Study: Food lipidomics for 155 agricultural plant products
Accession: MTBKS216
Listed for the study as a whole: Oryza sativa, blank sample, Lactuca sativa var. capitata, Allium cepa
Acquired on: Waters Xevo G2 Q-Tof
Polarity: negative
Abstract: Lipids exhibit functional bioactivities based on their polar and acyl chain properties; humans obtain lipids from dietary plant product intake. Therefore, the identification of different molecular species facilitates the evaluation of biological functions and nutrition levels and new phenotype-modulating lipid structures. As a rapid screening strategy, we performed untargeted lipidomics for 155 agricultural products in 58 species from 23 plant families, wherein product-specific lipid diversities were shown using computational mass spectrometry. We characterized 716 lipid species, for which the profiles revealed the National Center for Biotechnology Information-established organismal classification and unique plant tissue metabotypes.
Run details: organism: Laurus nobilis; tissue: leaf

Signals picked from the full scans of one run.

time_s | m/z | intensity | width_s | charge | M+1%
373 | 766.611 | 8.1e2 | 5 | - | -
373 | 734.467 | 3.9e2 | 3 | - | -
373 | 843.707 | 3.7e2 | 5 | - | -
373 | 698.479 | 2.2e2 | 15 | - | -
374 | 763.598 | 7.9e2 | 8 | - | -
374 | 674.487 | 4.5e2 | 8 | - | -
374 | 121.043 | 2.1e2 | 4 | - | -
374 | 959.749 | 1.9e2 | 4 | - | -
375 | 197.808 | 7.9e2 | 4 | - | -
375 | 695.467 | 7.6e2 | 9 | - | -
375 | 798.635 | 5.3e2 | 3 | - | -
375 | 320.718 | 3.1e2 | 4 | - | -
375 | 940.545 | 2.4e2 | 5 | - | -
375 | 902.672 | 3.8e2 | 11 | - | -
375 | 934.709 | 3.6e2 | 3 | - | -
375 | 844.685 | 3.3e2 | 6 | - | -
375 | 122.032 | 2.4e2 | 6 | - | -
375 | 812.622 | 4.1e2 | 4 | - | -
375 | 106.042 | 3.2e2 | 5 | - | -
375 | 911.472 | 2.4e2 | 4 | - | -
375 | 485.288 | 2.2e2 | 4 | - | -
376 | 191.023 | 5.8e2 | 5 | - | -
376 | 813.612 | 3.3e2 | 3 | - | -
376 | 820.608 | 4.7e2 | 4 | 1 | 71
376 | 111.009 | 3.8e2 | 2 | - | -
376 | 983.740 | 2.6e2 | 5 | - | -
377 | 840.636 | 4.2e2 | 3 | - | -
377 | 788.613 | 3.3e2 | 2 | - | -
377 | 144.881 | 3.4e2 | 6 | - | -
378 | 191.020 | 6.0e2 | 13 | - | -
378 | 696.473 | 5.5e2 | 9 | - | -
378 | 101.934 | 3.3e2 | 7 | - | -
378 | 130.040 | 3.2e2 | 3 | - | -
378 | 187.941 | 2.1e2 | 4 | - | -
378 | 840.652 | 7.0e2 | 5 | - | -
378 | 584.505 | 4.6e2 | 2 | - | -
379 | 614.298 | 4.2e2 | 3 | - | -
379 | 732.443 | 3.2e2 | 2 | - | -
379 | 809.607 | 4.5e2 | 4 | - | -
379 | 1464.228 | 4.1e2 | 3 | - | -
379 | 904.703 | 2.0e2 | 3 | - | -
380 | 673.476 | 7.9e2 | 7 | - | -
380 | 529.454 | 3.3e2 | 4 | - | -
380 | 887.688 | 3.3e2 | 3 | - | -
380 | 901.741 | 2.1e2 | 3 | - | -
380 | 1047.723 | 8.0e2 | 7 | 1 | 90
381 | 485.285 | 2.4e2 | 5 | - | -
381 | 531.407 | 6.8e2 | 5 | - | -
381 | 811.609 | 6.7e2 | 5 | - | -
382 | 812.615 | 5.6e2 | 4 | - | -
383 | 813.603 | 2.6e2 | 3 | - | -
383 | 584.541 | 2.0e2 | 3 | - | -
383 | 765.622 | 5.1e2 | 5 | - | -
383 | 322.707 | 4.3e2 | 3 | - | -
383 | 911.757 | 4.2e2 | 2 | - | -
384 | 691.431 | 3.4e2 | 3 | - | -
384 | 674.480 | 2.9e2 | 4 | - | -
384 | 127.048 | 2.3e2 | 3 | - | -
384 | 829.657 | 2.3e2 | 5 | - | -
384 | 1100.762 | 8.2e2 | 3 | - | -
384 | 726.653 | 4.4e2 | 3 | - | -
384 | 221.847 | 3.0e2 | 2 | - | -
384 | 991.829 | 2.4e2 | 4 | - | -
384 | 1074.736 | 7.2e2 | 4 | - | -
384 | 320.716 | 6.1e2 | 5 | - | -
384 | 843.680 | 2.4e2 | 3 | - | -
384 | 322.715 | 5.5e2 | 5 | - | -
384 | 195.808 | 4.4e2 | 3 | - | -
384 | 938.527 | 3.7e2 | 2 | - | -
385 | 693.448 | 5.7e2 | 1 | - | -
385 | 735.580 | 2.9e2 | 3 | - | -
385 | 888.720 | 2.7e2 | 3 | - | -
385 | 763.602 | 2.5e2 | 2 | - | -
385 | 1441.918 | 2.2e2 | 4 | - | -
385 | 697.486 | 4.3e2 | 2 | - | -
385 | 886.730 | 4.0e2 | 2 | - | -
385 | 1076.751 | 3.6e2 | 3 | - | -
385 | 187.943 | 2.2e2 | 4 | - | -
385 | 764.601 | 8.3e2 | 2 | 1 | 56
385 | 1101.759 | 5.9e2 | 4 | - | -
385 | 745.602 | 4.9e2 | 3 | - | -
386 | 896.760 | 4.0e2 | 3 | - | -
386 | 694.448 | 3.3e2 | 4 | - | -
387 | 734.440 | 4.9e2 | 3 | - | -
387 | 767.633 | 4.2e2 | 2 | - | -
387 | 896.747 | 2.1e2 | 3 | - | -
387 | 952.516 | 1.9e2 | 3 | - | -
388 | 142.885 | 4.2e2 | 2 | - | -
388 | 673.474 | 8.4e2 | 3 | - | -
388 | 144.880 | 5.1e2 | 3 | - | -
388 | 817.664 | 5.8e2 | 3 | - | -
388 | 885.719 | 3.2e2 | 3 | - | -
389 | 1035.828 | 2.9e2 | 1 | - | -
389 | 1059.768 | 1.9e2 | 2 | - | -
389 | 766.615 | 5.5e2 | 1 | - | -
389 | 197.812 | 5.0e2 | 2 | - | -
389 | 697.475 | 4.7e2 | 4 | - | -
389 | 1418.903 | 3.3e2 | 3 | - | -
389 | 699.483 | 2.6e2 | 2 | - | -
389 | 693.452 | 7.2e2 | 4 | - | -
389 | 886.716 | 4.8e2 | 4 | - | -
389 | 199.809 | 3.9e2 | 3 | - | -
389 | 732.438 | 3.6e2 | 3 | - | -
389 | 1009.784 | 2.0e2 | 3 | - | -
389 | 133.015 | 2.0e2 | 3 | - | -
390 | 191.024 | 4.4e2 | 2 | - | -
390 | 937.536 | 4.1e2 | 7 | - | -
390 | 1446.949 | 3.5e2 | 2 | - | -
390 | 895.761 | 4.7e2 | 3 | - | -
390 | 107.027 | 4.7e2 | 2 | - | -
390 | 1417.910 | 4.2e2 | 2 | - | -
390 | 121.043 | 3.6e2 | 2 | - | -
390 | 691.432 | 2.3e2 | 3 | - | -
390 | 672.460 | 8.6e2 | 3 | - | -
390 | 938.531 | 4.4e2 | 3 | - | -
390 | 116.928 | 2.5e2 | 1 | - | -
390 | 182.839 | 2.0e2 | 4 | - | -
390 | 1445.930 | 6.4e2 | 6 | - | -
390 | 827.620 | 5.5e2 | 3 | - | -
391 | 1085.786 | 4.7e2 | 3 | - | -
391 | 734.458 | 4.3e2 | 3 | - | -
391 | 913.751 | 3.0e2 | 2 | - | -
391 | 732.454 | 2.8e2 | 2 | - | -
391 | 762.585 | 3.0e2 | 2 | - | -
391 | 827.695 | 2.6e2 | 3 | - | -
392 | 286.753 | 4.0e2 | 2 | - | -
392 | 801.586 | 2.9e2 | 2 | - | -
392 | 106.042 | 2.3e2 | 6 | - | -
392 | 885.737 | 2.1e2 | 2 | - | -
392 | 187.944 | 2.8e2 | 1 | - | -
392 | 1418.910 | 2.8e2 | 3 | - | -
392 | 299.198 | 5.8e2 | 3 | - | -
392 | 799.576 | 4.7e2 | 3 | - | -
392 | 887.727 | 3.9e2 | 2 | - | -
392 | 1446.930 | 2.8e2 | 2 | - | -
392 | 221.842 | 2.5e2 | 4 | - | -
392 | 756.457 | 1.9e2 | 3 | - | -
393 | 938.556 | 4.0e2 | 4 | - | -
393 | 134.895 | 3.9e2 | 4 | - | -
393 | 107.024 | 3.0e2 | 2 | - | -
393 | 629.553 | 6.2e2 | 3 | - | -
393 | 195.810 | 7.2e2 | 5 | - | -
393 | 134.037 | 4.2e2 | 2 | - | -
393 | 755.435 | 2.6e2 | 2 | - | -
393 | 136.053 | 2.2e2 | 3 | - | -
393 | 191.019 | 4.3e2 | 4 | - | -
393 | 111.009 | 2.8e2 | 4 | - | -
393 | 667.436 | 2.6e2 | 3 | - | -
394 | 697.483 | 5.5e2 | 3 | 1 | 33
394 | 800.579 | 4.1e2 | 3 | - | -
394 | 200.858 | 3.9e2 | 2 | - | -
394 | 693.439 | 7.5e2 | 2 | - | -
394 | 101.932 | 6.2e2 | 2 | - | -
394 | 696.474 | 3.8e2 | 2 | - | -
394 | 729.423 | 2.7e2 | 2 | - | -
394 | 1076.781 | 3.1e2 | 2 | - | -
394 | 1019.844 | 2.7e2 | 3 | - | -
394 | 195.813 | 7.6e2 | 2 | - | -
394 | 672.474 | 7.6e2 | 9 | - | -
394 | 669.508 | 6.7e2 | 2 | - | -
394 | 219.840 | 6.2e2 | 2 | - | -
394 | 162.840 | 4.0e2 | 4 | - | -
394 | 758.462 | 2.3e2 | 2 | - | -
395 | 1060.770 | 6.2e2 | 4 | - | -
395 | 699.496 | 5.0e2 | 3 | - | -
395 | 589.511 | 2.2e2 | 3 | - | -
395 | 299.197 | 7.0e2 | 2 | - | -
395 | 111.012 | 3.2e2 | 2 | - | -
396 | 938.524 | 3.8e2 | 2 | - | -
396 | 1049.750 | 4.4e2 | 1 | 1 | 74
396 | 1076.766 | 3.8e2 | 2 | - | -
396 | 123.057 | 3.5e2 | 2 | - | -
396 | 130.042 | 2.4e2 | 2 | - | -
396 | 937.523 | 5.4e2 | 2 | - | -
396 | 121.041 | 2.1e2 | 5 | - | -
396 | 1465.922 | 2.0e2 | 2 | - | -
397 | 693.448 | 8.1e2 | 5 | - | -
397 | 160.845 | 3.4e2 | 2 | - | -
397 | 195.811 | 8.5e2 | 3 | - | -
397 | 286.756 | 2.4e2 | 1 | - | -
397 | 674.479 | 4.0e2 | 3 | - | -
397 | 139.006 | 2.2e2 | 4 | - | -
398 | 1051.739 | 3.2e2 | 3 | - | -
398 | 691.426 | 3.1e2 | 2 | - | -
398 | 191.026 | 4.8e2 | 2 | - | -
398 | 732.447 | 3.0e2 | 2 | - | -
398 | 693.460 | 7.8e2 | 2 | - | -
398 | 697.482 | 5.4e2 | 2 | - | -
398 | 299.201 | 4.8e2 | 2 | - | -
398 | 1087.787 | 3.2e2 | 3 | - | -
398 | 107.021 | 2.3e2 | 1 | - | -
399 | 187.941 | 3.4e2 | 2 | - | -
399 | 937.536 | 2.4e2 | 2 | - | -
399 | 106.040 | 2.3e2 | 4 | - | -
399 | 1082.821 | 2.0e2 | 2 | - | -
399 | 1444.933 | 5.5e2 | 2 | - | -
399 | 1059.770 | 5.0e2 | 2 | - | -
399 | 144.881 | 6.9e2 | 3 | - | -
400 | 299.203 | 4.7e2 | 3 | - | -
400 | 199.809 | 3.5e2 | 4 | - | -
400 | 695.462 | 6.8e2 | 2 | 1 | 68
400 | 1420.934 | 5.8e2 | 7 | - | -
400 | 674.492 | 3.6e2 | 3 | - | -
400 | 937.524 | 3.1e2 | 2 | - | -
400 | 991.811 | 2.6e2 | 2 | - | -
400 | 1085.791 | 8.3e2 | 6 | - | -
400 | 299.197 | 7.3e2 | 4 | - | -
401 | 159.974 | 3.3e2 | 3 | - | -
401 | 1102.789 | 3.2e2 | 3 | - | -
401 | 1421.948 | 2.6e2 | 2 | - | -
401 | 191.022 | 3.7e2 | 4 | - | -
401 | 839.656 | 2.7e2 | 2 | - | -
401 | 667.588 | 2.5e2 | 2 | - | -
401 | 137.009 | 2.3e2 | 1 | - | -
401 | 162.841 | 2.3e2 | 2 | - | -
401 | 122.035 | 2.0e2 | 2 | - | -
401 | 485.283 | 2.0e2 | 3 | - | -
402 | 695.467 | 5.8e2 | 1 | - | -
402 | 951.505 | 2.9e2 | 3 | - | -
402 | 101.935 | 5.7e2 | 2 | - | -
402 | 452.460 | 5.0e2 | 2 | - | -
402 | 734.466 | 3.5e2 | 4 | - | -
402 | 697.473 | 4.4e2 | 1 | - | -
402 | 123.058 | 4.0e2 | 2 | - | -
402 | 789.395 | 2.6e2 | 2 | - | -
402 | 739.463 | 2.0e2 | 3 | - | -
403 | 219.850 | 4.3e2 | 3 | - | -
403 | 674.485 | 3.7e2 | 2 | - | -
403 | 111.010 | 2.7e2 | 3 | - | -
403 | 851.605 | 5.3e2 | 6 | - | -
403 | 221.847 | 2.9e2 | 2 | - | -
403 | 134.035 | 2.6e2 | 6 | - | -
403 | 142.042 | 1.9e2 | 2 | - | -
403 | 191.018 | 5.8e2 | 4 | - | -
403 | 136.047 | 4.8e2 | 2 | - | -
403 | 134.896 | 3.4e2 | 2 | - | -
403 | 116.925 | 2.8e2 | 2 | - | -
404 | 1448.968 | 3.2e2 | 3 | - | -
404 | 764.611 | 3.0e2 | 1 | - | -
404 | 1447.946 | 7.3e2 | 5 | - | -
404 | 1075.767 | 2.6e2 | 2 | - | -
404 | 162.895 | 2.1e2 | 3 | - | -
404 | 322.716 | 4.9e2 | 7 | - | -
404 | 451.455 | 4.1e2 | 2 | - | -
404 | 1421.914 | 3.5e2 | 3 | - | -
404 | 952.513 | 2.1e2 | 2 | - | -
404 | 485.279 | 2.1e2 | 2 | - | -
405 | 136.051 | 3.8e2 | 7 | - | -
406 | 694.458 | 7.1e2 | 2 | - | -
406 | 951.524 | 2.4e2 | 3 | - | -
406 | 1019.837 | 2.2e2 | 4 | - | -
406 | 133.014 | 3.6e2 | 6 | - | -
406 | 219.843 | 3.1e2 | 3 | - | -
406 | 320.714 | 3.2e2 | 2 | - | -
406 | 911.625 | 3.0e2 | 2 | - | -
406 | 693.446 | 6.4e2 | 3 | - | -
406 | 1467.936 | 4.1e2 | 3 | - | -
406 | 199.804 | 3.7e2 | 4 | - | -
407 | 144.880 | 5.1e2 | 4 | - | -
407 | 324.720 | 2.2e2 | 5 | - | -
407 | 221.843 | 4.8e2 | 3 | - | -
407 | 180.861 | 4.0e2 | 1 | - | -
407 | 732.449 | 3.8e2 | 2 | - | -
407 | 199.808 | 7.0e2 | 4 | - | -
407 | 697.487 | 5.9e2 | 5 | - | -
407 | 757.451 | 2.5e2 | 3 | - | -
408 | 142.884 | 4.2e2 | 8 | - | -
408 | 885.723 | 2.2e2 | 2 | - | -
408 | 773.636 | 7.1e2 | 3 | - | -
408 | 187.937 | 4.1e2 | 2 | - | -
408 | 906.704 | 5.7e2 | 3 | 1 | 81
408 | 858.496 | 2.7e2 | 2 | - | -
408 | 699.489 | 2.3e2 | 6 | - | -
408 | 820.679 | 8.3e2 | 2 | - | -
408 | 695.459 | 7.9e2 | 4 | 1 | 58
408 | 1055.818 | 4.6e2 | 4 | - | -
408 | 1467.904 | 4.0e2 | 2 | - | -
408 | 324.710 | 3.3e2 | 2 | - | -
408 | 1419.909 | 3.2e2 | 2 | - | -
409 | 674.485 | 5.6e2 | 2 | - | -
409 | 463.493 | 3.1e2 | 5 | - | -
409 | 938.551 | 2.2e2 | 13 | - | -
409 | 463.485 | 3.8e2 | 3 | - | -
409 | 691.436 | 3.4e2 | 13 | - | -
409 | 870.549 | 2.3e2 | 4 | - | -
409 | 130.039 | 2.1e2 | 1 | - | -
409 | 667.430 | 2.0e2 | 3 | - | -
409 | 182.837 | 2.8e2 | 7 | - | -
409 | 784.587 | 2.3e2 | 2 | - | -
410 | 693.456 | 8.4e2 | 4 | 1 | 62
410 | 138.020 | 3.9e2 | 4 | - | -
410 | 547.469 | 8.1e2 | 4 | - | -
410 | 557.493 | 3.3e2 | 3 | - | -
410 | 537.441 | 2.0e2 | 3 | - | -
411 | 159.976 | 2.8e2 | 7 | - | -
411 | 139.005 | 2.4e2 | 7 | - | -
412 | 959.970 | 5.5e2 | 4 | - | -
412 | 579.410 | 4.2e2 | 3 | - | -
412 | 764.610 | 3.9e2 | 9 | - | -
412 | 1028.802 | 3.1e2 | 8 | - | -
412 | 642.320 | 2.8e2 | 4 | - | -
412 | 1061.787 | 2.7e2 | 7 | - | -
412 | 134.894 | 2.2e2 | 9 | - | -
412 | 221.837 | 2.1e2 | 4 | - | -
412 | 560.459 | 5.6e2 | 6 | - | -
412 | 111.007 | 3.6e2 | 9 | - | -
415 | 127.053 | 4.4e2 | 5 | - | -
416 | 1421.963 | 6.9e2 | 8 | 1 | 65
416 | 1055.837 | 3.9e2 | 10 | - | -
416 | 1087.813 | 2.8e2 | 8 | - | -
417 | 109.041 | 7.7e2 | 10 | - | -
417 | 322.718 | 4.0e2 | 6 | - | -
417 | 1027.787 | 2.3e2 | 5 | - | -
417 | 774.651 | 2.2e2 | 3 | - | -
417 | 694.465 | 2.0e2 | 9 | - | -
417 | 221.843 | 3.5e2 | 3 | - | -
417 | 124.053 | 3.4e2 | 5 | - | -
417 | 699.512 | 3.0e2 | 3 | - | -
419 | 1469.994 | 6.5e2 | 3 | - | -
419 | 299.202 | 8.1e2 | 5 | - | -
419 | 938.534 | 2.3e2 | 3 | - | -
420 | 1038.833 | 7.7e2 | 5 | 1 | 37
420 | 607.576 | 4.6e2 | 4 | - | -
420 | 1450.980 | 4.1e2 | 3 | - | -
421 | 144.882 | 7.7e2 | 9 | - | -
421 | 1027.804 | 5.6e2 | 4 | - | -
421 | 109.044 | 7.0e2 | 3 | - | -
421 | 300.210 | 2.4e2 | 2 | - | -
421 | 1054.829 | 2.2e2 | 8 | - | -
421 | 994.811 | 2.1e2 | 2 | - | -
422 | 754.430 | 2.9e2 | 1 | - | -
422 | 1445.948 | 2.7e2 | 2 | - | -
422 | 319.227 | 2.2e2 | 4 | - | -
422 | 695.463 | 6.2e2 | 8 | - | -
422 | 1448.979 | 6.0e2 | 8 | 1 | 121
422 | 674.485 | 3.6e2 | 3 | - | -
422 | 124.048 | 3.5e2 | 3 | - | -
422 | 180.858 | 3.5e2 | 2 | - | -
422 | 485.285 | 2.5e2 | 4 | - | -
422 | 992.839 | 2.6e2 | 1 | - | -
422 | 732.447 | 2.8e2 | 6 | 1 | 63
423 | 696.471 | 4.8e2 | 3 | - | -
423 | 1422.949 | 4.6e2 | 2 | - | -
423 | 791.609 | 8.3e2 | 2 | - | -
423 | 758.467 | 2.4e2 | 3 | - | -
423 | 101.934 | 2.4e2 | 7 | - | -
423 | 781.501 | 2.4e2 | 2 | - | -
423 | 111.013 | 4.4e2 | 2 | - | -
424 | 951.504 | 2.8e2 | 3 | - | -
424 | 219.844 | 4.3e2 | 5 | - | -
424 | 793.618 | 2.7e2 | 3 | - | -
424 | 146.965 | 2.6e2 | 3 | - | -
424 | 299.203 | 8.0e2 | 3 | - | -
424 | 1422.972 | 3.9e2 | 2 | - | -
425 | 694.454 | 2.3e2 | 4 | - | -
425 | 674.488 | 4.0e2 | 2 | - | -
425 | 697.482 | 3.4e2 | 2 | - | -
425 | 480.497 | 3.3e2 | 2 | - | -
425 | 320.721 | 5.4e2 | 1 | - | -
425 | 136.051 | 3.5e2 | 5 | - | -
425 | 672.470 | 5.5e2 | 5 | - | -
425 | 162.839 | 3.8e2 | 2 | - | -
425 | 106.040 | 1.9e2 | 1 | - | -
426 | 937.527 | 2.9e2 | 4 | - | -
426 | 142.879 | 7.0e2 | 3 | - | -
426 | 1421.959 | 2.8e2 | 4 | - | -
426 | 219.851 | 5.1e2 | 1 | - | -
426 | 583.521 | 4.2e2 | 2 | - | -
426 | 685.598 | 2.5e2 | 2 | - | -
426 | 120.058 | 2.2e2 | 2 | - | -
427 | 951.517 | 3.8e2 | 2 | - | -
427 | 695.467 | 8.3e2 | 5 | - | -
427 | 1424.972 | 3.2e2 | 1 | - | -
427 | 101.938 | 3.1e2 | 2 | - | -
427 | 695.626 | 2.4e2 | 3 | - | -
427 | 693.452 | 7.7e2 | 5 | - | -
427 | 938.548 | 3.2e2 | 3 | - | -
427 | 106.041 | 2.6e2 | 1 | - | -
427 | 691.437 | 2.3e2 | 2 | - | -
427 | 711.484 | 2.2e2 | 3 | - | -
427 | 493.494 | 6.8e2 | 2 | - | -
428 | 1397.956 | 5.2e2 | 4 | - | -
428 | 124.053 | 3.0e2 | 2 | - | -
428 | 111.012 | 2.4e2 | 2 | - | -
428 | 191.020 | 4.6e2 | 6 | - | -
428 | 123.021 | 2.3e2 | 2 | - | -
428 | 670.456 | 6.5e2 | 13 | - | -
428 | 939.552 | 2.7e2 | 2 | - | -
429 | 199.805 | 8.0e2 | 2 | - | -
429 | 137.028 | 4.5e2 | 2 | - | -
429 | 162.066 | 3.6e2 | 2 | - | -
429 | 673.490 | 7.7e2 | 8 | - | -
429 | 672.474 | 5.9e2 | 11 | - | -
429 | 583.513 | 3.6e2 | 2 | - | -
429 | 1424.958 | 3.1e2 | 3 | - | -
429 | 1448.991 | 2.6e2 | 2 | - | -
429 | 787.592 | 2.3e2 | 2 | - | -
429 | 598.524 | 4.8e2 | 3 | - | -
430 | 697.478 | 5.6e2 | 3 | - | -
430 | 674.486 | 4.4e2 | 5 | - | -
